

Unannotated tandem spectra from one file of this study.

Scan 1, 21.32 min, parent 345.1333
#1 95.047/0.124
#2 129.070/0.144
#3 157.067/0.228
#4 157.093/0.227
#5 161.061/0.093
#6 167.086/0.116
#7 185.094/0.749
#8 186.096/0.115
#9 195.087/0.144
#10 203.074/0.136
#11 203.107/0.137
#12 213.092/1.000
#13 214.097/0.170
#14 231.102/0.474
#15 241.087/0.345
#16 259.097/0.737
#17 260.103/0.140
#18 345.134/0.902
